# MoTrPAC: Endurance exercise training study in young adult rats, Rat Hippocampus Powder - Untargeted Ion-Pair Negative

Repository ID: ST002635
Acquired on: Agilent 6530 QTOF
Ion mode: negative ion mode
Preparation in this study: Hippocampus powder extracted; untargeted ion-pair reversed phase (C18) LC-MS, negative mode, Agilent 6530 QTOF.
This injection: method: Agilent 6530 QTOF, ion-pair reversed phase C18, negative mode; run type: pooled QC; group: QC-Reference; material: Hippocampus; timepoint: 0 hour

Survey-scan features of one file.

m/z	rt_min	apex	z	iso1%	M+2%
115.922	1.31	1.7e3	-	-	-
917.188	1.31	1.7e3	-	-	-
799.246	1.31	1.4e3	-	-	-
132.924	1.31	1.4e3	-	-	-
689.233	1.31	1.4e3	-	-	-
564.219	1.31	1.4e3	-	-	-
466.123	1.31	1.1e3	-	-	-
1045.010	1.33	3.1e3	1	23	-
387.164	1.33	2.8e3	-	-	-
636.175	1.33	2.4e3	-	-	-
452.139	1.33	1.9e3	-	-	-
174.089	1.33	1.6e3	-	-	-
346.093	1.33	1.5e3	-	-	-
433.056	1.33	1.5e3	-	-	-
628.180	1.33	9.5e2	-	-	-
982.992	1.34	1.9e3	-	-	-
1051.946	1.34	1.7e3	-	-	-
307.115	1.34	1.7e3	-	-	-
130.062	1.34	1.5e3	-	-	-
1081.941	1.34	1.4e3	-	-	-
157.037	1.34	1.2e3	-	-	-
507.149	1.34	1.2e3	-	-	-
507.185	1.34	1.0e3	-	-	-
88.041	1.34	1.0e3	-	-	-
1079.941	1.36	1.2e3	-	-	-
665.218	1.38	1.2e3	-	-	-
323.078	1.41	3.9e3	-	-	-
173.093	1.41	1.7e3	-	-	-
425.144	1.41	1.6e3	-	-	-
464.097	1.43	3.2e3	-	-	-
669.143	1.43	3.0e3	1	25	-
242.080	1.43	3.0e3	-	-	-
647.163	1.43	2.9e3	1	36	-
689.210	1.43	2.7e3	-	-	-
299.138	1.43	2.3e3	-	-	-
788.182	1.43	2.3e3	-	-	-
78.960	1.43	2.2e3	-	-	-
59.015	1.43	2.1e3	-	-	-
486.079	1.43	2.0e3	-	-	-
605.114	1.43	2.0e3	-	-	-
830.228	1.43	1.8e3	-	-	-
852.210	1.43	1.7e3	-	-	-
281.031	1.43	1.7e3	-	-	-
971.244	1.43	1.4e3	-	-	-
951.178	1.43	1.4e3	-	-	-
320.076	1.43	1.3e3	-	-	-
307.073	1.43	1.2e3	-	-	-
588.146	1.43	1.1e3	-	-	-
872.273	1.43	1.0e3	-	-	-
116.072	1.44	3.8e3	-	-	-
140.012	1.44	3.3e3	-	-	-
179.056	1.44	1.9e3	-	-	-
627.096	1.44	1.8e3	-	-	-
810.160	1.44	1.8e3	-	-	-
198.075	1.44	1.8e3	-	-	-
666.138	1.44	1.5e3	-	-	-
993.226	1.44	1.4e3	-	-	-
832.146	1.44	1.3e3	-	-	-
611.140	1.44	1.2e3	-	-	-
995.143	1.44	1.1e3	-	-	-
806.063	1.44	1.1e3	-	-	-
331.119	1.44	1.1e3	-	-	-
279.074	1.46	1.5e3	-	-	-
255.132	1.46	1.5e3	-	-	-
431.092	1.46	1.4e3	-	-	-
649.076	1.46	1.2e3	-	-	-
274.061	1.46	1.0e3	-	-	-
494.119	1.46	9.6e2	-	-	-
243.063	1.48	1.9e3	-	-	-
296.135	1.48	1.8e3	-	-	-
215.033	1.49	1.5e3	-	-	-
438.066	1.49	1.0e3	-	-	-
816.136	1.49	9.7e2	-	-	-
304.071	1.51	1.6e3	-	-	-
325.126	1.53	1.0e3	-	-	-
649.082	1.54	1.4e3	-	-	-
1050.150	1.54	9.9e2	-	-	-
931.112	1.56	9.9e2	-	-	-
222.015	1.58	1.7e3	-	-	-
812.077	1.58	1.1e3	-	-	-
448.093	1.58	1.0e3	-	-	-
303.013	1.59	1.8e3	-	-	-
444.033	1.59	1.7e3	-	-	-
790.095	1.59	1.3e3	-	-	-
239.938	1.59	1.1e3	-	-	-
969.053	1.59	1.0e3	-	-	-
605.114	1.61	1.7e3	-	-	-
768.116	1.61	1.5e3	-	-	-
287.008	1.61	1.2e3	-	-	-
643.066	1.61	1.0e3	-	-	-
401.986	1.63	1.3e3	-	-	-
466.011	1.64	1.0e3	-	-	-
955.971	1.68	1.1e3	-	-	-
319.983	1.73	1.2e3	-	-	-
111.021	1.74	2.3e3	-	-	-
638.967	1.76	1.2e3	-	-	-
563.996	1.77	1.7e3	1	47	70
271.005	1.77	1.4e3	-	-	-
306.033	1.77	1.2e3	-	-	-
375.135	1.77	1.2e3	-	-	-
